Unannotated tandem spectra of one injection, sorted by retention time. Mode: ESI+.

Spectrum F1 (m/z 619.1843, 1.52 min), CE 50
strong (>30%): 619.178 560.168 501.151 500.152
medium (5-30%): 559.168 558.164 499.150 498.145 486.130 485.130
weak (<5%): 484.130 471.101 300.688

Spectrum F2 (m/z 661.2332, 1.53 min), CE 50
strong (>30%): 616.178 557.166 544.156 498.149 497.141 485.144
medium (5-30%): 617.191 543.155 484.134 483.131 147.123 95.939

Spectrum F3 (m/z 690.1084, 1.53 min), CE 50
strong (>30%): 616.178 557.163 498.151 497.136
medium (5-30%): 648.710 620.965 579.775 483.128 285.022 276.958

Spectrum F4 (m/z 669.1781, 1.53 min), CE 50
strong (>30%): 616.181 557.165 498.150
medium (5-30%): 647.407 497.145 467.064 381.759 337.346 267.223 78.972

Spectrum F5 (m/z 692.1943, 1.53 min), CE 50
strong (>30%): 614.183 555.169 496.155 495.149
medium (5-30%): 616.181 557.164 498.154 481.130 147.041 106.087

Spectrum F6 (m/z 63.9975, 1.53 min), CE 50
strong (>30%): 43.916 41.102

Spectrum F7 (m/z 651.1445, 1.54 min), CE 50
strong (>30%): 651.148 615.170 557.162 498.151 497.141 483.124
medium (5-30%): 616.184 592.130 556.158 555.152 542.142 541.137 482.121 481.107

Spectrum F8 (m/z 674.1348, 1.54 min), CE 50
strong (>30%): 616.178 557.163 498.152 497.144
medium (5-30%): 420.229 369.703

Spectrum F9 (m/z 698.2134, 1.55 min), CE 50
strong (>30%): 617.178 582.082 558.171 518.157 503.136 499.151 498.150 496.140
medium (5-30%): 618.186 600.087 423.515 320.384 320.170

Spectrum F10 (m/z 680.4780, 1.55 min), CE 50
strong (>30%): 362.073 105.385

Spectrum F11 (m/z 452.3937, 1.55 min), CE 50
strong (>30%): 428.753 89.060 76.023 62.078

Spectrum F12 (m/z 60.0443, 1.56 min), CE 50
strong (>30%): 60.044 43.018

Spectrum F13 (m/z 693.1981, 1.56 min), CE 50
strong (>30%): 615.184 556.173 498.149 497.156 496.150
medium (5-30%): 616.175 557.163 482.134

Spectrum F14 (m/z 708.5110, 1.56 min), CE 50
strong (>30%): 607.391 551.330 495.266 439.204 383.141 377.788 345.716 327.077 158.200 139.921

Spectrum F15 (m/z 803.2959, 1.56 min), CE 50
strong (>30%): 616.177 557.161 498.147 497.142
medium (5-30%): 483.126 317.184 184.862 118.117

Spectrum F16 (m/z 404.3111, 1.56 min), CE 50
strong (>30%): 329.696 217.178 94.418

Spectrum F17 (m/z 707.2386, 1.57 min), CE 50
strong (>30%): 498.145 435.906 347.124 338.219

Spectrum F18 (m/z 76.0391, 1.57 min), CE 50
strong (>30%): 76.039
medium (5-30%): 73.491 43.873

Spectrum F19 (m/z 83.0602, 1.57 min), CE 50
strong (>30%): 42.034
medium (5-30%): 83.061

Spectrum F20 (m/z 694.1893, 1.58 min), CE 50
strong (>30%): 618.181 616.176 559.168 557.163 500.155 499.149 498.148
medium (5-30%): 617.179 558.165 497.141 485.130 484.127 483.123

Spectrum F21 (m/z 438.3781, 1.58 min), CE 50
strong (>30%): 261.155 206.126 171.128 154.093 132.069 89.060

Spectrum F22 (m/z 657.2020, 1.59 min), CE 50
strong (>30%): 616.178 557.164 498.156 497.145 86.899

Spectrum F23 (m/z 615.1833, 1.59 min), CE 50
strong (>30%): 615.182 556.170 497.156 496.149
medium (5-30%): 557.162 498.149 495.144 482.132 481.127
weak (<5%): 555.168 483.134 480.121 467.109 466.102

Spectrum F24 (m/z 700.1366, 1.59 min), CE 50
strong (>30%): 610.139 298.077 178.580 166.809 108.426

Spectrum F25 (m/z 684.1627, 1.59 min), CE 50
strong (>30%): 594.167 521.138
medium (5-30%): 656.168 638.161 612.177 579.149 550.184 498.148 469.100 329.213 95.086

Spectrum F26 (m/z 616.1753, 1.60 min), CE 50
strong (>30%): 616.175 557.162 498.149 497.141
medium (5-30%): 483.126 482.118
weak (<5%): 468.102

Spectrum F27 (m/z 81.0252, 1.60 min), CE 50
strong (>30%): 65.993 63.006
medium (5-30%): 64.014 42.034
weak (<5%): 48.991

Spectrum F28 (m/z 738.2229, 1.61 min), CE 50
strong (>30%): 662.431 557.154 90.036

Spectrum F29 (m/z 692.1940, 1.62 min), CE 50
strong (>30%): 614.180 555.164 496.154 495.149
medium (5-30%): 616.176 557.164 498.154 497.141 427.150

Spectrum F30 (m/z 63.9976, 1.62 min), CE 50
strong (>30%): 53.087 44.138 42.678

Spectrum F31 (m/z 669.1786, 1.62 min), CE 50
strong (>30%): 616.174 557.167 498.152 497.140
medium (5-30%): 483.123 185.177

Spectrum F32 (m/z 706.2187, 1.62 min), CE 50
strong (>30%): 616.174 557.163 498.150
medium (5-30%): 620.946 307.364 268.870 227.010 94.084

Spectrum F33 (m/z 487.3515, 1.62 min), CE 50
strong (>30%): 346.332 250.696 135.115 78.270 68.333 60.628 55.265

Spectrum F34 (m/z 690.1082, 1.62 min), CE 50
strong (>30%): 616.175 557.163 498.152 497.139
medium (5-30%): 637.174 483.127 423.810 357.157 349.240 206.993 73.005

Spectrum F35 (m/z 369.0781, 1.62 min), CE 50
strong (>30%): 108.698 94.948 86.494 51.473

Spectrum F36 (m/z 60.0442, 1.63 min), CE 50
strong (>30%): 60.044 43.018

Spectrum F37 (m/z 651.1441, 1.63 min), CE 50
strong (>30%): 651.139 615.168 557.163 542.138 498.149 497.144 483.127 482.115
medium (5-30%): 616.180 592.133 556.152 541.134 496.133 481.116

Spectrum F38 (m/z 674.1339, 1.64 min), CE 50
strong (>30%): 616.176 557.160 498.151 497.142
medium (5-30%): 521.140 490.768 352.975 257.260 195.958

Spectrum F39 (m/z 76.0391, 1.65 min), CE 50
strong (>30%): 76.039
medium (5-30%): 72.460 60.020 59.033 59.029 58.844 56.739 47.945 47.432 46.643 44.812 43.692 43.137 42.868

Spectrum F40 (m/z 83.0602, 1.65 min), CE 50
strong (>30%): 42.034
medium (5-30%): 83.060

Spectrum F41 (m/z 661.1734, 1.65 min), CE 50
strong (>30%): 617.184 616.173 557.160 544.160 498.151 497.143 485.145 483.128
medium (5-30%): 615.170 558.175 543.149 499.153 379.177 182.197

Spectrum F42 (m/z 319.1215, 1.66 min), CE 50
strong (>30%): 147.688 114.691 95.893 89.060 58.805

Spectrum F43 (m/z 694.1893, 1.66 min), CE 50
strong (>30%): 616.176 557.162 498.150 497.141
medium (5-30%): 483.125
weak (<5%): 482.118

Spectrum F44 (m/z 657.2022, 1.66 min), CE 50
strong (>30%): 616.177 419.931 157.881 81.025

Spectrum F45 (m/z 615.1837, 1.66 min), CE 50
strong (>30%): 615.183 556.171 497.156 496.150
medium (5-30%): 557.163 498.150 495.145 482.129 481.127 467.110
weak (<5%): 556.280 480.122 466.102

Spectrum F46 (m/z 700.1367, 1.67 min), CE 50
strong (>30%): 498.147 101.625 99.138 76.088

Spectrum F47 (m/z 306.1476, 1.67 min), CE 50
strong (>30%): 206.235 129.013 122.299 93.459 62.096 51.662

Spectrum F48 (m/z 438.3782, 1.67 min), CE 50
strong (>30%): 252.998 166.330 162.913 89.059 66.221

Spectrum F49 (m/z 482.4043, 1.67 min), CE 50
strong (>30%): 218.163 184.074 125.000 104.107 89.060
medium (5-30%): 165.931 157.068

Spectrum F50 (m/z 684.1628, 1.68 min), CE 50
strong (>30%): 594.169 521.139
medium (5-30%): 656.170 638.161 612.172 579.147 562.173 559.510 550.174 498.153 497.137 491.235 463.659 73.047

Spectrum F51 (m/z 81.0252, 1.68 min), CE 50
strong (>30%): 65.993 63.006
medium (5-30%): 64.014 42.034
weak (<5%): 64.986

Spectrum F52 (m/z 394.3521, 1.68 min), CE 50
strong (>30%): 394.347 313.740 186.727 135.216 128.249 118.072 111.745 101.710 95.507 94.840 94.639 81.508

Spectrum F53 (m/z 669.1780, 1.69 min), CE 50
strong (>30%): 616.181 557.163 498.150 497.144
medium (5-30%): 443.366 252.891 183.149

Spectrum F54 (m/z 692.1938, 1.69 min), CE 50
strong (>30%): 616.178 614.182 557.165 555.173 498.149 497.148 496.152 325.045 90.040

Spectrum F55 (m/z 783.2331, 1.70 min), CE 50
strong (>30%): 616.174 557.161 498.148 497.143
medium (5-30%): 537.918 483.125

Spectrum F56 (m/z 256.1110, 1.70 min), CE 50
strong (>30%): 256.113 241.088 168.059 151.069 109.076 88.998 56.997

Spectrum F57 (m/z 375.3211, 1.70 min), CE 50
strong (>30%): 326.033 244.321 185.025 133.468 101.775 63.488 62.902

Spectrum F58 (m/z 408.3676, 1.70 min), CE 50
strong (>30%): 324.054 105.985 93.109 79.994 59.966

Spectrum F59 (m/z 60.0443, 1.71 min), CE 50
strong (>30%): 60.044 43.018
weak (<5%): 42.034

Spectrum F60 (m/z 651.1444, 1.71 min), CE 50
strong (>30%): 615.168 557.161 498.150 497.140 483.125 482.120
medium (5-30%): 651.147 616.181 592.134 555.148 542.142 541.135 481.110 468.101

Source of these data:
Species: Homo sapiens (uninfected)
MS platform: Thermo Orbitrap Exploris 240
Health: uninfected
Material: red blood cells
Time: 8 h
Dose: 41 µM
Run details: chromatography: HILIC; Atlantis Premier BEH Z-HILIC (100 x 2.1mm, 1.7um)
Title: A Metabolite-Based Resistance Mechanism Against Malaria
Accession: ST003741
